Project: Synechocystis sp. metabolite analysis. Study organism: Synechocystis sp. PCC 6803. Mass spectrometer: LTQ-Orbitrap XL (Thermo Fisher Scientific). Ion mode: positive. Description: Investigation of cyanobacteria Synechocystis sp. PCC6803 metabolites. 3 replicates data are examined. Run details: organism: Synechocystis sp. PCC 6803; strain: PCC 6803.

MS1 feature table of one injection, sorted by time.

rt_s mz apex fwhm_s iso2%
942 730.8115 3.6e4 38 -
942 342.0646 3.5e4 21 -
942 908.3708 3.5e4 58 -
942 896.8008 3.0e4 48 -
945 504.8670 1.9e5 45 -
945 906.8259 1.5e5 38 -
945 1042.8009 8.0e4 35 -
945 1110.7887 6.1e4 35 -
945 776.8164 5.9e4 38 -
945 277.0463 5.8e4 14 -
945 1178.7754 4.1e4 32 -
945 416.0854 4.1e4 52 -
945 216.9226 4.1e4 55 -
945 322.8866 3.1e4 52 -
945 1032.7749 3.1e4 35 -
945 678.7979 3.0e4 48 -
945 1070.7484 2.9e4 32 -
949 608.8767 1.8e5 45 -
949 866.3905 1.2e5 58 -
949 205.0819 6.3e4 31 -
949 767.2376 3.8e4 55 -
949 662.8238 3.6e4 42 -
949 968.8732 3.5e4 55 -
949 372.0987 3.2e4 127 -
949 798.7988 3.2e4 45 -
949 880.8273 3.0e4 45 -
949 606.1265 3.0e4 44 -
953 174.0761 1.7e5 71 -
953 562.1625 1.2e5 57 -
953 584.1445 6.0e4 50 -
953 744.8522 5.9e4 45 -
953 1191.6654 5.5e4 85 29
953 874.3773 5.0e4 75 -
953 828.8133 3.2e4 42 -
956 833.3995 1.2e5 88 -
956 900.3841 9.6e4 62 -
956 214.9691 4.1e4 65 -
956 263.0873 3.6e4 20 -
956 378.0431 3.1e4 130 -
959 274.9902 6.2e4 68 -
959 263.1237 4.0e4 17 -
959 901.3867 4.0e4 61 -
959 892.3764 3.4e4 78 -
963 833.9001 3.3e4 95 -
966 293.0719 1.1e5 23 -
966 699.2500 6.0e4 58 -
966 383.0411 5.9e4 16 -
966 271.0900 5.9e4 16 -
966 315.0538 5.8e4 23 -
966 451.0286 3.6e4 16 -
969 235.1854 5.5e4 64 -
969 881.3851 4.5e4 79 -
969 1146.7539 4.4e4 79 -
969 410.1589 3.4e4 26 -
969 1123.6255 3.1e4 72 -
969 1123.7390 3.1e4 68 -
973 1620.8252 8.2e4 72 -
973 462.9898 5.9e4 19 -
973 530.9773 5.5e4 13 -
973 337.0405 5.4e4 43 -
973 874.8787 3.1e4 33 -
976 259.0276 1.4e5 16 -
976 327.0150 1.3e5 16 -
976 207.0142 1.0e5 20 -
976 395.0023 7.9e4 19 -
976 342.9889 5.6e4 16 -
976 410.9763 3.8e4 16 -
976 310.9987 3.5e4 16 -
976 478.9637 3.4e4 16 -
976 598.9647 3.0e4 13 -
979 275.0015 4.9e4 16 -
982 285.9885 2.2e5 20 -
982 301.9624 1.5e5 20 -
982 353.9759 1.2e5 20 -
982 421.9632 9.8e4 20 -
982 437.9372 8.8e4 20 -
982 369.9498 8.3e4 20 -
982 269.9725 7.7e4 17 -
982 489.9507 7.3e4 20 -
982 505.9246 5.4e4 23 -
982 1249.5058 4.4e4 23 -
982 318.0647 3.8e4 13 -
982 557.9381 3.7e4 20 -
982 337.9598 3.2e4 17 -
982 317.9363 3.1e4 17 -
985 165.9877 2.0e5 17 -
985 233.9750 7.7e4 23 -
985 476.1608 6.9e4 20 -
985 277.0382 5.0e4 13 -
985 453.1213 4.4e4 20 -
985 1525.4577 4.1e4 27 -
985 1144.8459 3.9e4 26 -
985 1417.7806 3.8e4 49 -
985 1147.7569 3.1e4 95 -
985 573.9120 3.1e4 17 -
985 413.0130 3.0e4 13 -
989 166.0532 1.1e5 17 -
989 1058.0921 9.9e4 36 -
989 334.1244 3.7e4 17 -
989 294.2638 2.9e4 101 -
992 1058.3425 1.1e5 56 -
992 1527.1285 4.6e4 59 -
992 151.0352 3.4e4 136 -
992 590.1241 3.2e4 14 -
996 164.0553 1.8e5 21 -
996 208.0449 1.5e5 26 -
996 1410.1193 9.3e4 49 -
996 1057.8412 5.2e4 36 -
996 665.1893 4.1e4 17 -
996 384.0622 3.8e4 24 -
996 388.1448 3.0e4 89 -
999 306.1295 1.8e5 17 -
999 1058.5934 8.2e4 56 -
999 1058.8438 6.6e4 37 -
999 433.0926 3.5e4 14 -
1003 192.0516 7.3e4 188 -
1003 239.1059 3.9e4 30 -
1006 762.0677 1.2e5 29 -
1006 702.0878 1.1e5 29 -
1006 778.0418 8.0e4 26 -
1006 830.0552 6.8e4 29 -
1006 560.1263 6.3e4 32 -
1006 846.0291 4.9e4 29 -
1006 1100.9762 4.7e4 46 -
1006 560.1708 4.6e4 37 -
1006 914.0165 4.0e4 22 -
1006 930.2585 3.9e4 32 -
1006 898.0428 3.8e4 26 -
1006 746.0516 3.6e4 22 -
1006 658.0409 3.6e4 19 -
1006 718.0618 3.5e4 29 -
1006 362.0011 3.4e4 32 -
1006 636.0584 3.0e4 26 -
1009 263.0873 2.1e5 36 -
1009 642.0667 1.9e5 26 -
1009 204.0866 1.8e5 32 -
1009 1141.2693 1.5e5 26 18
1009 307.5366 9.1e4 29 -
1009 299.5505 9.1e4 41 -
1009 710.0543 8.2e4 26 -
1009 724.0698 7.0e4 26 -
1009 370.0992 6.8e4 35 -
1009 839.7168 5.3e4 16 -
1009 302.0634 5.0e4 32 -
1009 1080.5520 4.4e4 84 -
1009 411.2030 3.7e4 77 -
1009 1111.9670 3.6e4 22 -
1009 1179.2254 3.5e4 19 -
1009 988.3843 2.9e4 33 -
1012 1089.9851 1.9e5 35 -
1012 694.0804 1.6e5 29 -
1012 1163.2510 9.1e4 22 -
1012 658.1239 7.9e4 29 -
1012 356.1199 6.6e4 104 -
1012 542.1364 6.0e4 38 -
1012 1185.2331 5.6e4 22 -
1012 340.0192 4.6e4 29 -
1012 861.2036 4.5e4 19 -
1015 692.2004 1.2e5 19 -
1015 1294.5164 1.0e5 22 21
1015 177.0246 9.1e4 15 -
1015 1168.4209 5.9e4 40 -
1015 605.2047 4.7e4 29 -
1015 291.5617 4.6e4 40 -
1015 1272.5350 4.5e4 22 -
1015 883.1856 3.6e4 22 -
1015 1157.2432 3.4e4 19 -
1018 177.0870 2.1e5 22 -
1018 346.0273 9.3e4 32 -
1018 570.3248 3.5e4 96 -
1018 810.8872 3.4e4 29 -
1025 262.1033 8.2e4 19 -
1025 440.0028 3.7e4 18 -
1025 823.1709 3.4e4 15 -
1028 779.2068 1.2e5 21 -
1028 396.1433 7.0e4 25 -
1028 801.1886 6.8e4 24 -
1028 1191.3265 6.8e4 51 -
1028 477.1591 6.5e4 15 -
1028 310.0355 5.2e4 33 -
1028 574.1293 4.0e4 15 -
1028 492.0164 4.0e4 21 -
1028 954.3023 3.2e4 12 -
1028 292.1138 3.1e4 16 -
1028 499.1410 3.0e4 15 -
1028 976.2843 3.0e4 12 -
1031 395.1624 2.0e5 15 -
1031 236.0407 1.9e5 21 -
1031 373.1805 1.7e5 12 -
1031 417.1443 1.4e5 15 -
1031 897.9628 1.1e5 18 -
1031 757.2248 1.0e5 24 -
1031 1066.3401 9.6e4 43 -
1031 485.1316 9.4e4 18 -
1031 176.1085 9.2e4 15 -
1031 176.0981 8.2e4 21 -
1031 784.3765 6.4e4 21 -
1031 158.0924 6.0e4 15 -
1031 318.0436 5.3e4 21 -
1031 176.0920 4.9e4 21 -
1031 176.1123 4.8e4 18 -
1031 458.1144 4.8e4 15 -
1031 1401.1167 4.8e4 30 -
1031 909.4549 4.0e4 15 -
1031 919.9449 4.0e4 18 -
1031 411.1363 3.9e4 12 -
1031 480.0965 3.9e4 21 -
1031 1276.7917 3.8e4 15 -
1031 553.1192 3.5e4 18 -
1031 436.1326 3.4e4 15 -
1031 820.1768 3.4e4 33 -
1031 561.1392 3.3e4 30 -
1031 1784.4806 3.2e4 40 -
1031 553.9297 3.1e4 81 -
1031 176.0903 3.0e4 18 -
1031 621.1066 2.9e4 12 -
1034 176.0993 1.9e5 21 -
1034 191.0662 1.8e5 18 -
1034 176.1073 1.5e5 18 -
1034 356.0415 1.2e5 21 -
1034 176.1103 1.1e5 18 -
1034 176.0960 9.3e4 18 -
1034 304.0281 9.1e4 21 -
1034 1392.4513 7.8e4 45 -
1034 553.5955 7.5e4 79 -
1034 1066.5907 7.1e4 66 -
1034 372.0155 6.9e4 21 -
1034 424.0290 6.8e4 21 -
1034 547.9352 5.3e4 31 -
1034 1361.7623 5.1e4 25 -
1034 1045.0919 4.7e4 42 -
1034 551.3514 4.2e4 71 -
1034 1600.6477 4.0e4 28 -
1034 838.9253 3.6e4 49 -
1034 507.9901 3.1e4 18 -
1034 289.0058 3.1e4 44 -
1034 1115.0533 3.1e4 37 -
1034 940.4295 2.9e4 32 -
1037 705.3035 1.2e5 15 -
1037 1420.7831 7.4e4 27 -
1037 1400.4480 5.0e4 27 -
1037 1394.4567 4.1e4 35 -
1040 1421.7853 1.6e5 54 -
1040 1189.6556 1.5e5 42 -
1040 305.0007 1.3e5 26 -
1040 1394.1228 9.2e4 37 -
1040 1422.1196 8.2e4 54 -
1040 568.1646 6.4e4 65 -
1040 1400.1129 5.4e4 58 -
1040 620.1772 4.8e4 15 -
1040 1080.8858 4.8e4 31 -
1040 332.0174 4.4e4 40 -
1040 222.0972 4.2e4 19 -
1040 320.9747 3.3e4 33 -
1043 721.2635 1.1e5 15 -
1043 1066.0894 7.9e4 43 -
1043 1422.4545 5.2e4 55 -
1043 765.2276 4.7e4 10 -
1043 194.1023 4.1e4 19 -
1043 940.9315 3.3e4 33 -
1043 1120.7294 3.2e4 66 -
1046 1393.7884 1.6e5 36 -
1046 584.1428 5.6e4 23 -
1048 1075.3686 8.3e4 16 -
1048 1044.8409 5.6e4 53 -
1048 1066.8414 5.3e4 41 -
1048 194.0670 3.9e4 12 -
1048 816.0761 3.8e4 11 -
1050 348.0702 1.7e5 49 -
1050 1415.4511 1.3e5 46 -
1050 628.0875 1.2e5 67 -
1050 1432.4486 9.9e4 82 -
1050 696.0750 6.9e4 13 -
1050 295.0957 3.8e4 16 -
1050 764.0622 3.5e4 79 -
1050 810.3878 3.5e4 19 -
1050 378.0446 3.2e4 18 -
1050 1428.7769 3.1e4 50 -
1050 681.1047 3.1e4 11 -
1052 1421.4512 1.4e5 56 -
1052 688.1086 9.6e4 84 -
1052 304.1137 9.1e4 19 -
1052 1149.2721 5.8e4 22 -
1052 1173.2479 5.7e4 40 -
1052 1651.4715 4.9e4 19 -
1052 974.3685 4.8e4 19 -
1052 1233.2700 4.6e4 42 -
1052 1423.7802 4.4e4 68 -
1052 592.1370 4.3e4 64 -
1052 847.2244 3.9e4 18 -
1052 1152.2693 3.9e4 27 -
1052 855.1964 3.3e4 19 -
1052 952.3869 2.9e4 18 -
1054 1416.7881 1.8e5 47 -
1054 1102.8213 1.6e5 32 -
1054 845.9844 1.2e5 40 -
1054 1094.4876 1.2e5 57 -
1054 1137.2981 8.9e4 36 -
1054 546.2305 8.1e4 36 -
1054 1702.4342 6.7e4 36 -
1054 546.2759 5.4e4 34 -
1054 1376.4048 5.0e4 21 -
1054 1109.3098 4.9e4 8 -
1054 1419.3660 4.6e4 15 -
1054 1597.8390 4.5e4 23 -
1054 1114.8145 3.7e4 25 -
1054 285.0739 3.6e4 32 -
1054 790.2025 3.2e4 32 -
1055 546.1255 1.7e5 25 -
1055 1098.3184 1.1e5 19 -
1055 1124.8023 8.9e4 30 -
1055 1397.3830 7.7e4 23 -
1055 557.1522 5.4e4 25 -
1055 546.0601 5.3e4 27 -
1055 546.2632 4.9e4 38 -
1055 163.0713 4.9e4 17 -
1055 546.3063 4.5e4 15 -
1055 893.2310 4.0e4 34 -
1055 1131.2891 3.3e4 15 -
1055 851.2900 3.1e4 10 -
1055 546.3747 3.0e4 23 -
1057 546.1053 1.3e5 29 -
1057 573.1270 1.1e5 34 -
1057 1128.6465 9.3e4 42 -
1057 546.2496 7.4e4 19 -
1057 249.0716 7.1e4 21 -
1057 546.0918 6.0e4 28 -
1057 1086.1067 4.2e4 17 -
1057 1407.8723 4.2e4 28 -
1057 810.3787 4.2e4 123 -
1057 845.7074 3.6e4 30 -
1057 1221.8449 3.5e4 21 -
1057 1909.0689 3.3e4 9 -
1057 1159.2804 3.3e4 40 -
1059 1102.3196 2.1e5 27 -
1059 1062.3416 1.7e5 40 -
1059 1113.8121 1.4e5 21 -
1059 565.1409 1.3e5 34 -
1059 546.2241 1.3e5 15 -
1059 1636.9909 1.2e5 17 -
1059 591.2255 1.1e5 40 -
1059 1374.8998 1.1e5 21 -
1059 547.1868 1.1e5 42 -
1059 546.0977 1.0e5 29 -
1059 547.1464 9.7e4 17 -
1059 1680.4532 8.5e4 25 -
1059 1110.3067 6.8e4 27 -
1059 1061.8401 6.6e4 54 -
1059 1162.8566 6.4e4 9 -
1059 1370.8987 6.3e4 21 -
1059 1121.2978 6.1e4 27 -
1059 546.2586 6.0e4 32 -
1059 546.0766 5.7e4 19 -
1059 916.2792 5.4e4 36 -
1059 1658.9736 5.0e4 21 -
1059 546.0667 4.8e4 25 -
1059 1309.0302 4.4e4 30 -
1059 1198.8818 4.3e4 27 -
1059 1725.4203 4.1e4 32 -
1059 1639.4974 4.1e4 25 -
1059 546.2815 4.0e4 25 -
1059 1132.2885 4.0e4 30 -
1059 545.9908 3.5e4 23 -
1059 1091.3759 3.4e4 21 -
1059 545.9981 3.3e4 17 -
1059 1091.2711 3.3e4 25 -
1059 1669.9641 3.2e4 17 -
1059 1267.8274 3.0e4 11 -
1059 846.4349 3.0e4 114 -
1061 811.2842 1.7e5 13 -
1061 284.5721 1.6e5 46 -
1061 1154.4416 1.4e5 46 -
1061 1062.0906 1.4e5 49 -
1061 1129.2843 1.4e5 30 -
1061 681.2209 1.2e5 29 -
1061 1355.5760 1.1e5 28 -
1061 1124.3017 9.1e4 21 -
1061 846.2351 8.3e4 48 -
1061 1385.8904 8.3e4 23 -
1061 1646.8564 8.1e4 40 44
1061 776.1871 7.6e4 28 -
1061 586.1211 7.6e4 42 -
1061 587.2292 7.4e4 21 -
1061 1151.2662 6.9e4 32 -
1061 194.0672 6.6e4 36 -
1061 1703.4372 6.3e4 30 -
1061 1357.0797 6.2e4 32 -
1061 1151.8657 6.2e4 19 -
1061 1198.6314 6.2e4 17 -
1061 1132.3901 6.1e4 13 -
1061 1396.8819 5.9e4 21 -
1061 837.7211 5.4e4 23 -
1061 1104.9773 5.1e4 74 -
1061 1647.4804 5.1e4 21 -
1061 1140.3171 5.0e4 17 -
1061 1145.2476 4.9e4 34 -
1061 309.1307 4.9e4 61 -
1061 846.4857 4.8e4 31 -
1061 1628.6573 4.7e4 30 -
1061 1212.4033 4.7e4 17 -
